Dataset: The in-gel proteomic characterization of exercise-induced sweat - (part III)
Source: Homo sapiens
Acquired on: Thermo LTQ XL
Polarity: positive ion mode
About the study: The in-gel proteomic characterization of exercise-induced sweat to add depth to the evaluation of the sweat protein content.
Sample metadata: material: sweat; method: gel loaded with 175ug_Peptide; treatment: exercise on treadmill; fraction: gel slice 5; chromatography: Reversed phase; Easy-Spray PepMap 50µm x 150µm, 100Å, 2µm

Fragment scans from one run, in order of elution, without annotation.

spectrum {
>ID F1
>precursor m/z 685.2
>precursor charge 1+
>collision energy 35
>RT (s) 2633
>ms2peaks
204.0[0.08]
302.1[0.10]
366.3[0.22]
549.1[0.08]
562.9[0.04]
571.0[0.18]
571.9[0.04]
588.8[0.04]
591.0[0.20]
592.0[0.04]
597.0[0.04]
598.0[0.05]
609.9[0.05]
611.0[0.06]
622.2[0.08]
625.9[0.13]
627.1[0.07]
636.9[0.04]
638.4[0.08]
639.1[0.08]
640.7[0.20]
641.6[0.07]
642.6[0.08]
643.5[0.05]
647.0[0.08]
648.8[0.27]
649.9[0.08]
653.6[0.04]
657.2[0.06]
662.5[0.06]
665.1[0.17]
666.4[0.43]
667.2[1.00]
668.1[0.16]
668.9[0.07]
670.3[0.04]
}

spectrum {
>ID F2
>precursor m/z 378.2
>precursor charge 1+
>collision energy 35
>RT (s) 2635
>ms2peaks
237.1[0.09]
265.0[1.00]
333.1[0.16]
334.1[0.02]
335.0[0.01]
336.9[0.03]
342.0[0.01]
350.0[0.02]
359.2[0.03]
360.0[0.17]
361.1[0.06]
377.8[0.02]
}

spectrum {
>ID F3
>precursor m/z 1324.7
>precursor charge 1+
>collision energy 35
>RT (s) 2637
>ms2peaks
553.2[0.05]
571.2[0.07]
586.5[0.04]
642.1[0.06]
649.2[0.05]
664.0[0.05]
699.3[0.19]
728.3[0.09]
736.4[0.05]
810.5[0.17]
871.3[0.04]
891.6[0.11]
909.4[0.06]
1002.6[0.05]
1019.4[0.06]
1020.5[0.26]
1037.0[0.15]
1037.6[1.00]
1143.6[0.04]
1150.7[0.15]
1160.7[0.10]
1178.6[0.14]
1209.8[0.04]
1276.7[0.05]
1277.6[0.04]
1279.7[0.05]
1280.9[0.04]
1288.7[0.04]
1289.6[0.07]
1295.9[0.05]
1298.0[0.04]
1301.9[0.05]
1304.4[0.04]
1305.9[0.15]
1306.7[0.36]
1307.7[0.46]
}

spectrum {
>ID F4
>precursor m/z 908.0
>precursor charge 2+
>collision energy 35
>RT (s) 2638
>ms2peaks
491.2[0.02]
560.2[0.06]
571.3[0.03]
629.3[0.02]
647.2[0.07]
665.5[0.05]
673.2[0.06]
699.4[0.08]
700.4[0.03]
742.2[0.13]
743.2[0.04]
760.3[0.30]
761.4[0.05]
771.9[0.02]
776.2[0.03]
778.2[0.11]
779.3[0.03]
827.5[0.03]
828.5[0.02]
861.9[0.04]
864.2[0.05]
887.7[0.04]
889.1[0.02]
889.8[0.17]
890.5[0.12]
891.4[0.02]
895.5[0.03]
1037.6[1.00]
1038.6[0.39]
1098.6[0.03]
1150.5[0.05]
1151.4[0.04]
1226.4[0.03]
1237.7[0.07]
1324.7[0.12]
1325.7[0.08]
}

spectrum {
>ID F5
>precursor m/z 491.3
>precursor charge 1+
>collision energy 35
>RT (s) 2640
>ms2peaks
215.0[0.02]
265.1[0.05]
277.0[0.03]
333.2[0.02]
355.0[0.02]
360.3[0.08]
368.9[0.03]
371.0[0.02]
374.8[0.02]
377.2[0.09]
378.2[0.57]
396.9[0.11]
398.0[0.03]
403.2[0.03]
404.9[0.03]
410.9[0.03]
417.3[0.02]
418.3[0.02]
432.0[0.03]
433.1[0.04]
444.7[0.04]
445.4[0.07]
446.4[0.06]
447.0[0.13]
448.0[0.05]
449.9[0.06]
455.0[0.07]
456.2[0.03]
460.8[0.03]
462.5[0.10]
463.2[0.28]
471.0[0.07]
472.2[0.12]
473.1[1.00]
474.2[0.14]
482.0[0.03]
}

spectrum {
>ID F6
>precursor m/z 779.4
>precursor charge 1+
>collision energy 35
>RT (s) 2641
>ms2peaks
480.4[0.06]
551.2[0.12]
552.3[0.05]
560.0[0.05]
589.0[0.04]
629.2[0.06]
643.0[0.06]
646.7[0.07]
647.4[0.15]
648.2[0.05]
656.8[0.07]
664.4[0.17]
665.1[0.17]
666.3[0.20]
673.4[0.04]
684.9[0.06]
696.7[0.04]
714.7[0.07]
716.5[0.06]
719.6[0.07]
732.7[0.09]
733.5[0.07]
734.4[0.05]
735.1[0.10]
740.7[0.06]
742.2[0.31]
743.3[0.18]
744.3[0.14]
750.1[0.06]
751.4[0.22]
758.8[0.24]
760.4[1.00]
761.3[0.70]
762.4[0.49]
765.5[0.05]
769.2[0.04]
}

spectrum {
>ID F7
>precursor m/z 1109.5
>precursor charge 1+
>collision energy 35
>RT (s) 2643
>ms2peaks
465.2[0.12]
610.4[0.11]
627.5[0.18]
644.3[0.43]
645.4[0.31]
763.5[0.15]
822.8[0.11]
823.6[0.24]
865.2[0.11]
883.5[0.13]
932.4[0.14]
937.5[0.11]
938.8[0.12]
945.2[0.11]
961.6[0.14]
979.4[0.11]
993.7[0.16]
994.5[0.39]
995.5[0.12]
1028.3[0.11]
1047.0[0.21]
1063.2[0.17]
1064.0[0.18]
1064.9[0.30]
1065.9[0.13]
1069.7[0.11]
1070.8[0.14]
1072.7[0.24]
1078.5[0.13]
1080.6[0.23]
1082.7[0.12]
1087.6[0.12]
1089.8[0.11]
1090.7[0.61]
1091.5[1.00]
1092.5[0.49]
}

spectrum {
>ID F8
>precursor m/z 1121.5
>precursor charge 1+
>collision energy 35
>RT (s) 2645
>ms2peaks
374.1[0.03]
387.2[0.03]
425.3[0.15]
494.8[0.03]
524.3[0.03]
548.3[0.03]
661.2[0.03]
679.4[0.15]
700.5[0.04]
717.5[0.04]
813.6[0.03]
830.7[0.05]
842.4[0.08]
878.4[0.04]
890.4[0.03]
893.5[0.03]
929.4[0.03]
977.5[0.06]
990.8[0.03]
999.0[0.04]
1006.8[0.05]
1007.6[0.03]
1046.5[0.04]
1056.4[0.09]
1066.5[0.03]
1067.8[0.03]
1073.7[0.11]
1077.2[0.05]
1085.5[0.16]
1086.6[0.20]
1090.1[0.05]
1091.6[0.16]
1092.5[0.03]
1103.0[0.44]
1103.7[1.00]
1104.5[0.50]
}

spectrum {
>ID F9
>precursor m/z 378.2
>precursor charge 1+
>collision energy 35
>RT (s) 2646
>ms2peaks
217.2[0.01]
237.1[0.08]
245.1[0.01]
263.3[0.01]
265.0[1.00]
333.1[0.15]
334.2[0.03]
335.1[0.02]
336.9[0.03]
350.3[0.02]
359.3[0.05]
360.1[0.17]
361.0[0.07]
377.8[0.02]
}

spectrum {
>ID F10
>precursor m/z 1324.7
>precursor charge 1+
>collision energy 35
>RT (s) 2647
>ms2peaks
571.6[0.06]
608.3[0.03]
614.3[0.06]
631.6[0.04]
664.4[0.04]
699.5[0.21]
711.4[0.09]
728.4[0.05]
792.9[0.03]
809.3[0.05]
810.4[0.11]
865.4[0.03]
874.1[0.07]
883.5[0.03]
891.5[0.07]
909.4[0.03]
1002.6[0.04]
1019.8[0.07]
1020.7[0.21]
1030.0[0.03]
1037.6[1.00]
1133.5[0.04]
1142.7[0.06]
1150.6[0.14]
1160.7[0.06]
1178.6[0.04]
1196.2[0.04]
1280.0[0.03]
1281.9[0.03]
1288.7[0.07]
1289.7[0.05]
1292.5[0.04]
1294.8[0.09]
1305.7[0.10]
1306.7[0.35]
1307.8[0.30]
}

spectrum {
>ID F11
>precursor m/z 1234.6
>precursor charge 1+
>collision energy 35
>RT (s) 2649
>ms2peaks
390.3[0.06]
425.4[0.17]
493.1[0.10]
523.3[0.06]
582.0[0.07]
602.0[0.06]
629.1[0.07]
663.3[0.07]
671.4[0.07]
682.0[0.07]
700.0[0.10]
799.5[0.12]
813.3[0.11]
822.8[0.06]
830.8[0.07]
834.4[0.07]
934.6[0.07]
943.7[0.06]
973.3[0.08]
1000.0[0.07]
1009.5[0.06]
1064.5[0.08]
1084.7[0.09]
1120.0[0.08]
1170.9[0.08]
1181.9[0.06]
1190.4[0.12]
1197.6[0.17]
1198.5[0.18]
1204.4[0.19]
1205.1[0.09]
1206.2[0.11]
1214.1[0.06]
1215.4[0.26]
1216.6[1.00]
1217.4[0.44]
}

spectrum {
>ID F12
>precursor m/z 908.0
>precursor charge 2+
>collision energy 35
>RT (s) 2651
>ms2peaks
378.1[0.03]
491.1[0.03]
560.0[0.06]
629.3[0.06]
647.1[0.08]
673.0[0.06]
699.4[0.07]
742.2[0.15]
743.3[0.04]
749.9[0.04]
760.3[0.33]
761.5[0.10]
772.2[0.03]
778.2[0.15]
779.3[0.04]
793.8[0.05]
827.4[0.05]
835.0[0.05]
851.8[0.03]
862.0[0.03]
864.2[0.03]
871.8[0.07]
887.8[0.04]
888.9[0.05]
889.8[0.14]
890.5[0.13]
893.0[0.03]
1021.5[0.04]
1037.6[1.00]
1038.5[0.45]
1150.7[0.09]
1151.8[0.03]
1237.5[0.06]
1324.6[0.06]
1325.7[0.10]
1505.6[0.03]
}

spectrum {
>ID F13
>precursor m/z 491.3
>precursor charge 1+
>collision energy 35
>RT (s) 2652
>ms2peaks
265.0[0.04]
276.7[0.03]
347.1[0.03]
355.1[0.04]
360.4[0.06]
369.3[0.04]
376.1[0.03]
377.1[0.07]
378.0[0.54]
397.0[0.11]
398.0[0.02]
403.0[0.03]
419.1[0.03]
427.6[0.02]
428.5[0.02]
433.2[0.04]
434.9[0.03]
445.0[0.05]
446.1[0.04]
447.1[0.12]
448.0[0.04]
448.9[0.02]
449.9[0.03]
453.0[0.05]
454.4[0.03]
455.2[0.12]
462.6[0.11]
463.3[0.30]
464.7[0.03]
471.0[0.08]
472.2[0.11]
473.0[1.00]
474.2[0.17]
475.6[0.03]
482.0[0.06]
491.0[0.08]
}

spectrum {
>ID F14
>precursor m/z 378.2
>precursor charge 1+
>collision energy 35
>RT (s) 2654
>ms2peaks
237.1[0.08]
254.1[0.01]
265.0[1.00]
333.0[0.15]
334.1[0.02]
335.1[0.02]
337.0[0.03]
350.1[0.02]
359.4[0.06]
360.1[0.19]
361.1[0.07]
377.9[0.01]
}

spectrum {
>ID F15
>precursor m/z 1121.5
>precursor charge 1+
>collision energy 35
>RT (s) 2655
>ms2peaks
419.2[0.04]
425.3[0.18]
488.1[0.05]
700.4[0.07]
729.3[0.04]
747.8[0.04]
813.3[0.04]
860.5[0.04]
895.1[0.06]
932.3[0.05]
977.7[0.10]
984.8[0.04]
1007.1[0.17]
1007.9[0.06]
1011.7[0.07]
1037.0[0.08]
1041.8[0.04]
1043.0[0.04]
1049.2[0.05]
1055.6[0.05]
1056.5[0.08]
1067.3[0.08]
1074.0[0.04]
1074.8[0.08]
1076.3[0.04]
1085.1[0.12]
1086.7[0.06]
1087.8[0.06]
1089.1[0.05]
1091.2[0.24]
1092.6[0.14]
1098.8[0.04]
1102.7[0.39]
1103.7[1.00]
1104.7[0.31]
1107.0[0.06]
}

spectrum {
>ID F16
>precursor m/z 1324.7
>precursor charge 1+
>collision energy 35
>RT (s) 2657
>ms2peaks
571.4[0.10]
588.2[0.04]
614.3[0.08]
664.4[0.05]
699.4[0.22]
700.6[0.05]
711.4[0.06]
729.5[0.05]
809.5[0.05]
810.5[0.12]
873.6[0.05]
874.5[0.06]
883.6[0.05]
891.5[0.05]
892.4[0.05]
909.5[0.06]
944.4[0.05]
1015.7[0.07]
1019.6[0.05]
1020.6[0.22]
1021.7[0.20]
1036.8[0.08]
1037.6[1.00]
1038.7[0.44]
1134.1[0.06]
1150.5[0.08]
1151.6[0.12]
1160.7[0.07]
1161.8[0.06]
1179.5[0.07]
1281.6[0.06]
1289.6[0.07]
1294.8[0.07]
1306.6[0.16]
1307.6[0.51]
1308.6[0.19]
}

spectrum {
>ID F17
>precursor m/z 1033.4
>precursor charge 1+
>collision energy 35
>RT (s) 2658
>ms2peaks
871.7[0.03]
896.8[0.06]
904.8[0.03]
912.1[0.03]
917.7[0.03]
918.8[0.08]
948.7[0.02]
954.6[0.02]
955.5[0.10]
958.6[0.02]
959.3[0.04]
967.4[0.04]
969.7[0.04]
973.6[0.02]
975.4[0.03]
980.2[0.03]
985.6[0.17]
986.8[0.07]
987.7[0.08]
989.6[0.04]
996.6[0.04]
997.2[0.12]
997.9[0.05]
1000.9[0.08]
1003.5[0.51]
1004.9[0.09]
1005.5[0.52]
1006.4[0.07]
1011.6[0.04]
1013.0[0.03]
1014.0[0.09]
1014.8[0.27]
1015.6[1.00]
1016.7[0.09]
1017.9[0.03]
1019.5[0.03]
}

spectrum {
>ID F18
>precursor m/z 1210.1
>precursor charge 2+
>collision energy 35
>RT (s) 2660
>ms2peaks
515.4[0.16]
941.7[0.09]
958.4[0.18]
959.3[0.11]
1028.7[0.10]
1070.2[0.10]
1071.2[0.20]
1078.6[0.11]
1079.6[0.19]
1104.0[0.10]
1117.5[0.09]
1126.7[0.47]
1127.6[0.12]
1135.5[0.66]
1136.3[0.35]
1143.7[0.10]
1144.4[0.29]
1145.3[0.10]
1165.5[0.09]
1166.7[0.22]
1183.7[0.12]
1184.8[0.36]
1192.6[1.00]
1193.6[0.43]
1315.7[0.11]
1618.5[0.14]
1730.8[0.09]
1731.8[0.11]
1774.0[0.09]
1817.9[0.12]
1819.1[0.11]
1887.1[0.14]
1888.0[0.20]
1904.9[0.26]
1905.9[0.12]
1906.9[0.11]
}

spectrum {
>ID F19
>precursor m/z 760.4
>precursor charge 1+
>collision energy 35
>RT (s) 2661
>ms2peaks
447.1[0.12]
559.6[0.06]
560.2[0.27]
578.1[0.09]
604.2[0.05]
623.9[0.12]
625.1[0.05]
628.4[0.09]
629.5[0.10]
637.9[0.06]
639.4[0.05]
645.9[0.26]
647.3[0.19]
666.2[0.13]
667.0[0.08]
670.1[0.05]
673.2[0.38]
674.4[0.06]
688.2[0.05]
696.5[0.07]
697.9[0.12]
698.9[0.09]
700.8[0.14]
711.7[0.04]
713.8[0.04]
714.4[0.08]
715.4[0.14]
716.3[0.10]
721.8[0.07]
724.0[0.27]
725.0[0.13]
732.1[0.10]
739.8[0.23]
741.7[1.00]
742.5[0.90]
743.8[0.07]
}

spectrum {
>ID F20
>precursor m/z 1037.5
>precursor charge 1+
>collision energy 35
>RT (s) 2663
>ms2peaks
339.1[0.10]
424.1[0.07]
501.2[0.05]
536.2[0.11]
553.4[0.06]
571.5[0.16]
596.5[0.06]
614.2[0.12]
642.3[0.08]
647.1[0.10]
664.5[0.15]
682.4[0.07]
683.4[0.10]
699.4[0.43]
710.4[0.06]
711.4[0.16]
716.4[0.10]
728.4[0.23]
746.6[0.06]
763.4[0.07]
792.5[0.07]
809.4[0.11]
810.4[0.33]
827.4[0.08]
856.6[0.06]
873.4[0.15]
874.4[0.14]
891.5[0.41]
909.7[0.21]
940.7[0.08]
950.5[0.06]
1002.0[0.08]
1002.7[0.06]
1018.7[0.17]
1019.5[0.56]
1020.5[1.00]
}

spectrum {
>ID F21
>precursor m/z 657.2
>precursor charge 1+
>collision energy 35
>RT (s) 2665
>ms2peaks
204.1[0.21]
274.2[0.21]
292.0[0.14]
366.1[0.88]
400.2[0.03]
495.1[0.05]
498.9[0.04]
521.0[0.08]
535.1[0.06]
542.3[0.04]
543.0[0.13]
547.3[0.03]
560.8[0.04]
562.0[0.04]
563.0[0.13]
563.9[0.09]
571.9[0.06]
583.1[0.05]
588.8[0.04]
597.1[0.06]
597.9[0.03]
598.9[0.05]
611.0[0.15]
612.9[0.09]
613.7[0.06]
618.9[0.10]
619.9[0.04]
621.0[0.21]
621.9[0.03]
628.9[0.05]
636.3[0.06]
637.2[0.09]
638.3[0.19]
639.0[1.00]
640.0[0.09]
647.6[0.05]
}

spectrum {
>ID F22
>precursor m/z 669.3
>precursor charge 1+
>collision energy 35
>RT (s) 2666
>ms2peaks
326.3[0.07]
327.2[0.11]
343.2[0.21]
457.3[0.05]
466.1[0.17]
533.1[0.07]
540.9[0.05]
547.1[0.05]
554.5[0.20]
555.2[0.14]
571.1[0.09]
575.0[0.23]
581.6[0.05]
594.9[0.05]
597.4[0.77]
606.6[0.07]
607.2[0.06]
608.0[0.05]
609.3[0.06]
610.4[0.10]
622.9[0.11]
624.3[0.13]
625.3[0.13]
627.2[0.07]
631.0[0.09]
632.4[0.06]
633.1[0.24]
634.2[0.07]
635.3[0.06]
639.3[0.07]
641.4[0.13]
649.1[0.25]
650.5[0.31]
651.2[1.00]
652.3[0.34]
654.8[0.05]
}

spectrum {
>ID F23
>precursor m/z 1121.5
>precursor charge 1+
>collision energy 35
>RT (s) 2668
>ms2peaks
425.3[0.13]
679.4[0.05]
700.8[0.05]
702.4[0.05]
779.2[0.07]
821.5[0.05]
842.4[0.05]
877.4[0.05]
929.0[0.05]
959.5[0.06]
970.7[0.04]
977.4[0.08]
985.0[0.10]
989.7[0.13]
1006.7[0.10]
1007.6[0.05]
1034.9[0.05]
1037.4[0.07]
1049.7[0.04]
1056.5[0.08]
1069.5[0.05]
1073.7[0.09]
1075.0[0.08]
1075.6[0.07]
1076.7[0.12]
1085.0[0.09]
1085.7[0.11]
1086.7[0.09]
1091.5[0.09]
1092.5[0.08]
1094.1[0.09]
1095.2[0.10]
1096.2[0.07]
1102.7[0.44]
1103.6[1.00]
1104.7[0.23]
}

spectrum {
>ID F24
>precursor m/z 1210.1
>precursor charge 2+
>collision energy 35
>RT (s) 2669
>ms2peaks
958.7[0.22]
991.6[0.12]
1070.5[0.16]
1078.6[0.23]
1088.3[0.15]
1101.1[0.12]
1126.2[0.18]
1127.2[0.38]
1135.3[0.47]
1136.1[0.13]
1144.4[0.19]
1148.6[0.18]
1155.9[0.11]
1164.2[0.18]
1165.7[0.46]
1166.7[0.48]
1173.6[0.12]
1174.4[0.23]
1175.3[0.12]
1177.9[0.24]
1184.2[0.20]
1189.0[0.14]
1191.4[0.58]
1192.1[0.52]
1192.7[1.00]
1193.5[0.21]
1194.2[0.17]
1461.6[0.23]
1755.9[0.16]
1772.8[0.12]
1773.7[0.13]
1819.1[0.11]
1887.2[0.11]
1888.1[0.15]
1905.0[0.28]
1906.0[0.25]
}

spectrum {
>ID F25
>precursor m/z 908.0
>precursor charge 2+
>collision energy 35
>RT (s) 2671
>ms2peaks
571.6[0.05]
628.8[0.07]
673.4[0.08]
699.3[0.12]
742.2[0.25]
760.4[0.18]
770.8[0.06]
771.9[0.17]
778.4[0.11]
793.0[0.11]
794.0[0.08]
811.9[0.05]
814.2[0.05]
834.3[0.07]
845.1[0.05]
848.8[0.07]
861.5[0.12]
862.1[0.07]
862.8[0.05]
863.7[0.10]
864.5[0.08]
868.9[0.05]
871.2[0.12]
872.1[0.16]
877.6[0.05]
888.0[0.15]
889.2[0.37]
890.0[0.38]
890.8[0.12]
891.8[0.08]
893.1[0.07]
895.8[0.08]
1037.6[1.00]
1150.7[0.06]
1237.6[0.09]
1324.7[0.11]
}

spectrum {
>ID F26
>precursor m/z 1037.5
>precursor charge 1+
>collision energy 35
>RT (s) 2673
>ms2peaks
339.2[0.12]
424.2[0.10]
467.2[0.08]
500.9[0.08]
571.4[0.17]
597.4[0.07]
614.4[0.14]
647.1[0.12]
664.4[0.18]
682.5[0.10]
699.3[0.37]
711.3[0.20]
716.2[0.18]
728.4[0.25]
792.4[0.08]
809.5[0.20]
810.5[0.35]
827.1[0.09]
856.5[0.10]
857.2[0.09]
863.5[0.10]
873.5[0.22]
874.4[0.25]
891.6[0.47]
909.5[0.23]
922.8[0.09]
950.6[0.09]
980.5[0.07]
990.9[0.07]
1000.7[0.08]
1002.8[0.16]
1016.8[0.07]
1018.0[0.07]
1018.6[0.19]
1019.6[0.99]
1020.6[1.00]
}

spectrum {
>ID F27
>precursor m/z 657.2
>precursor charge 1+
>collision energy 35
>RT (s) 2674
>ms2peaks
204.2[0.25]
274.1[0.28]
291.3[0.07]
292.0[0.15]
366.1[0.89]
495.2[0.05]
514.3[0.05]
521.1[0.15]
525.5[0.06]
535.1[0.05]
542.9[0.22]
555.4[0.05]
561.1[0.05]
562.9[0.25]
563.9[0.09]
584.7[0.05]
588.4[0.05]
593.4[0.06]
594.6[0.09]
597.1[0.09]
598.0[0.06]
601.2[0.05]
609.6[0.05]
611.1[0.20]
612.1[0.07]
613.0[0.18]
616.9[0.05]
620.9[0.38]
626.9[0.06]
629.3[0.08]
637.0[0.18]
638.3[0.51]
639.1[1.00]
639.9[0.14]
647.4[0.07]
648.3[0.06]
}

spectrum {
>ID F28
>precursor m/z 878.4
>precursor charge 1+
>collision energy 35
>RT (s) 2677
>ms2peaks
480.1[0.08]
536.2[0.04]
551.4[0.13]
633.3[0.05]
646.2[0.04]
647.4[0.05]
650.4[0.06]
664.4[0.10]
666.2[0.06]
692.5[0.11]
733.3[0.04]
741.7[0.06]
746.6[0.05]
747.4[0.05]
748.4[0.06]
749.5[0.07]
761.4[0.15]
762.5[0.05]
763.5[0.12]
764.2[0.08]
765.5[0.56]
779.4[0.14]
815.2[0.04]
831.7[0.07]
832.9[0.13]
833.6[0.16]
834.5[0.05]
841.8[0.09]
842.7[0.11]
843.5[0.10]
849.9[0.11]
850.5[0.57]
857.8[0.05]
859.9[0.48]
860.6[0.83]
861.6[1.00]
}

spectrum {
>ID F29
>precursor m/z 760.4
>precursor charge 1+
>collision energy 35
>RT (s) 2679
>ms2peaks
384.2[0.05]
429.0[0.07]
447.1[0.11]
560.0[0.20]
611.2[0.05]
624.1[0.05]
625.1[0.06]
627.6[0.07]
629.3[0.06]
637.9[0.05]
646.0[0.22]
647.2[0.16]
666.0[0.16]
667.0[0.08]
673.1[0.27]
686.0[0.08]
697.9[0.06]
700.4[0.10]
701.1[0.07]
702.1[0.09]
702.9[0.06]
711.1[0.06]
714.0[0.12]
715.4[0.13]
716.1[0.09]
723.8[0.29]
724.6[0.09]
730.4[0.06]
732.1[0.09]
738.5[0.07]
739.9[0.13]
741.4[0.33]
742.1[1.00]
743.0[0.24]
751.0[0.06]
760.8[0.04]
}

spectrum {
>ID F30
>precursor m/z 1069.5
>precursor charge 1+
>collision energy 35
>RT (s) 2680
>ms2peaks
572.4[0.05]
669.5[0.38]
798.2[0.12]
840.7[0.08]
841.5[0.05]
882.8[0.06]
888.3[0.05]
894.4[0.09]
896.9[0.05]
898.1[0.06]
923.7[0.06]
955.2[0.12]
974.1[0.07]
980.6[0.05]
995.8[0.05]
997.6[0.15]
998.6[0.25]
1006.8[0.05]
1008.7[0.07]
1011.6[0.11]
1022.9[0.17]
1025.4[0.69]
1029.0[0.05]
1032.6[0.10]
1033.8[0.08]
1034.7[0.09]
1036.5[0.05]
1038.8[0.06]
1041.0[0.12]
1041.6[0.92]
1042.4[0.06]
1047.3[0.06]
1050.5[0.51]
1051.5[1.00]
1052.5[0.52]
1054.2[0.09]
}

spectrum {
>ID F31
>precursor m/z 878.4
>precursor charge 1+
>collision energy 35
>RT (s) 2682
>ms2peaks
480.2[0.06]
551.3[0.11]
579.2[0.06]
646.4[0.04]
650.3[0.08]
651.3[0.06]
664.4[0.13]
666.3[0.06]
692.5[0.11]
732.8[0.04]
741.3[0.08]
746.7[0.04]
747.5[0.04]
749.5[0.07]
761.4[0.17]
762.4[0.05]
763.6[0.13]
764.8[0.18]
765.4[0.50]
779.4[0.09]
792.0[0.05]
793.3[0.04]
818.9[0.06]
832.1[0.07]
832.7[0.06]
833.5[0.25]
839.8[0.04]
841.7[0.06]
842.5[0.10]
843.4[0.18]
849.8[0.11]
850.5[0.57]
857.9[0.04]
859.7[0.29]
860.5[0.84]
861.4[1.00]
}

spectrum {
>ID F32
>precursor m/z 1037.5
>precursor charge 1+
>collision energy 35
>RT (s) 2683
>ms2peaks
339.3[0.13]
467.4[0.10]
501.2[0.08]
536.2[0.11]
553.1[0.13]
571.3[0.33]
586.4[0.09]
596.4[0.08]
614.4[0.15]
642.5[0.13]
664.3[0.20]
682.4[0.09]
683.5[0.09]
699.5[0.36]
700.6[0.10]
710.2[0.11]
711.3[0.28]
716.1[0.19]
728.5[0.20]
809.6[0.17]
810.5[0.44]
827.4[0.13]
863.5[0.08]
873.5[0.14]
874.5[0.18]
891.4[0.45]
909.6[0.31]
922.9[0.20]
940.7[0.10]
950.6[0.15]
1001.6[0.08]
1002.5[0.16]
1018.8[0.34]
1019.7[0.68]
1020.6[1.00]
1021.5[0.10]
}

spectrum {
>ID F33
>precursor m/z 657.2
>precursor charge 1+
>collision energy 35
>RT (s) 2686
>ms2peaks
204.0[0.16]
274.1[0.15]
292.1[0.08]
365.6[0.06]
366.2[0.55]
520.9[0.06]
541.3[0.04]
542.8[0.15]
543.7[0.04]
555.1[0.03]
560.9[0.05]
562.9[0.15]
563.8[0.06]
566.8[0.04]
569.1[0.03]
579.2[0.03]
593.4[0.04]
597.6[0.06]
599.2[0.04]
600.8[0.04]
611.0[0.10]
612.2[0.05]
613.0[0.14]
614.1[0.04]
615.5[0.06]
618.8[0.09]
621.0[0.19]
622.2[0.03]
634.6[0.04]
635.7[0.03]
637.1[0.14]
638.0[0.10]
638.9[1.00]
639.9[0.07]
647.1[0.03]
656.9[0.07]
}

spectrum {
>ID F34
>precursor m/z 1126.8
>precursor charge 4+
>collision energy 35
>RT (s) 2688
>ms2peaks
969.0[0.26]
990.8[0.27]
1004.3[0.20]
1005.4[0.27]
1052.2[0.80]
1063.2[0.20]
1098.0[0.24]
1102.6[0.27]
1104.6[0.24]
1107.7[0.39]
1108.5[1.00]
1109.4[0.92]
1110.1[0.22]
1159.3[0.24]
1166.1[0.23]
1172.1[0.23]
1176.6[0.19]
1182.4[0.30]
1208.2[0.25]
1209.7[0.33]
1220.9[0.39]
1242.4[0.20]
1243.1[0.39]
1265.9[0.24]
1275.6[0.39]
1280.8[0.29]
1281.5[0.50]
1282.1[0.21]
1291.0[0.21]
1296.5[0.58]
1297.2[0.35]
1318.3[0.25]
1319.1[0.24]
1343.6[0.29]
1350.6[0.19]
1356.6[0.27]
}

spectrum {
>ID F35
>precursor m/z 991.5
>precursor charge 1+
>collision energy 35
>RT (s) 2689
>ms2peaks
551.2[0.10]
647.2[0.10]
648.4[0.09]
728.5[0.08]
763.6[0.09]
764.5[0.08]
765.6[0.10]
805.5[0.08]
855.5[0.11]
860.4[0.31]
862.6[0.11]
876.8[0.22]
877.8[0.30]
878.6[0.53]
892.5[0.19]
917.5[0.12]
918.2[0.09]
927.4[0.09]
929.4[0.12]
931.8[0.07]
941.9[0.10]
945.7[0.09]
946.6[0.29]
947.5[0.08]
955.0[0.12]
955.7[0.10]
956.6[0.14]
962.7[0.23]
963.7[0.59]
965.1[0.12]
970.2[0.19]
971.0[0.10]
972.6[0.69]
973.5[1.00]
974.5[1.00]
978.9[0.09]
}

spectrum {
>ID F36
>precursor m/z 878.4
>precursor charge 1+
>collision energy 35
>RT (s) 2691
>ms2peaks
438.2[0.05]
534.2[0.04]
551.3[0.10]
579.4[0.09]
647.5[0.05]
650.4[0.07]
651.5[0.08]
664.3[0.16]
666.3[0.08]
674.7[0.05]
692.3[0.08]
724.0[0.05]
743.1[0.05]
747.5[0.08]
749.3[0.05]
761.4[0.16]
762.6[0.09]
763.7[0.12]
764.5[0.09]
765.3[0.65]
778.9[0.05]
779.5[0.09]
814.7[0.06]
816.5[0.06]
818.7[0.04]
831.7[0.05]
832.7[0.14]
833.5[0.15]
842.0[0.15]
843.3[0.16]
849.9[0.11]
850.6[0.48]
858.0[0.06]
859.7[0.40]
860.5[0.93]
861.5[1.00]
}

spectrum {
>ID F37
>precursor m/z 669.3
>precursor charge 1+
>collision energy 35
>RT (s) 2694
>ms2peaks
326.3[0.05]
327.2[0.09]
343.3[0.22]
466.3[0.15]
513.0[0.05]
533.0[0.07]
553.2[0.06]
554.4[0.06]
555.1[0.19]
567.3[0.05]
571.5[0.14]
574.9[0.09]
575.8[0.07]
581.8[0.05]
593.0[0.05]
595.5[0.05]
597.4[0.74]
607.2[0.10]
609.3[0.07]
610.1[0.09]
622.9[0.09]
623.8[0.09]
624.8[0.16]
625.4[0.08]
627.4[0.07]
631.2[0.06]
632.9[0.20]
633.8[0.06]
634.5[0.10]
639.3[0.10]
641.3[0.11]
648.9[0.17]
650.2[0.16]
651.0[1.00]
652.3[0.28]
660.1[0.06]
}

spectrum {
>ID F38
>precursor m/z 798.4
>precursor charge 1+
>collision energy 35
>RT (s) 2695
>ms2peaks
327.1[0.03]
343.4[0.03]
456.1[0.03]
571.4[0.02]
597.5[0.02]
651.4[0.03]
652.4[0.03]
662.1[0.04]
665.6[0.03]
669.3[1.00]
675.8[0.02]
682.7[0.03]
683.7[0.06]
684.5[0.03]
704.9[0.02]
711.5[0.03]
726.2[0.04]
734.9[0.02]
735.9[0.02]
738.3[0.03]
739.1[0.05]
751.4[0.04]
752.0[0.06]
753.1[0.11]
754.2[0.05]
756.4[0.02]
759.9[0.06]
762.0[0.10]
763.2[0.05]
770.4[0.29]
778.0[0.06]
779.1[0.04]
779.8[0.29]
780.6[0.15]
781.5[0.15]
788.9[0.03]
}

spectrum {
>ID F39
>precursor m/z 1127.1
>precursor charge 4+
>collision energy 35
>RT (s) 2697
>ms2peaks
779.4[0.21]
915.1[0.23]
1037.3[0.25]
1052.3[0.55]
1083.3[0.30]
1089.4[0.36]
1090.6[0.42]
1091.9[0.37]
1092.9[0.27]
1094.2[0.22]
1097.8[0.39]
1098.9[0.29]
1104.6[0.24]
1105.5[0.27]
1108.1[0.58]
1108.8[1.00]
1111.5[0.76]
1173.4[0.24]
1209.2[0.29]
1210.3[0.39]
1221.5[0.25]
1243.0[0.41]
1265.8[0.22]
1275.2[0.27]
1280.8[0.73]
1281.5[0.56]
1296.7[0.28]
1318.8[0.26]
1320.6[0.21]
1334.4[0.35]
1335.1[0.39]
1343.5[0.50]
1356.6[0.40]
1357.4[0.39]
1405.5[0.46]
1416.2[0.37]
}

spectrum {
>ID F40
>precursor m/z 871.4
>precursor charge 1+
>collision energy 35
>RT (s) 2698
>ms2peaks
360.2[0.02]
365.4[0.04]
366.2[0.04]
383.3[0.05]
481.2[0.02]
489.3[0.03]
494.2[0.06]
512.3[0.13]
578.3[0.03]
598.4[0.07]
608.3[0.05]
626.3[0.39]
627.3[0.04]
670.4[0.03]
679.5[0.03]
697.3[0.18]
707.3[0.10]
725.4[1.00]
735.2[0.05]
743.3[0.11]
748.7[0.03]
755.8[0.02]
756.8[0.07]
798.6[0.03]
799.5[0.08]
800.4[0.02]
813.1[0.04]
824.8[0.02]
826.9[0.02]
834.6[0.07]
835.6[0.05]
840.9[0.03]
844.6[0.02]
851.0[0.05]
852.1[0.04]
853.2[0.46]
}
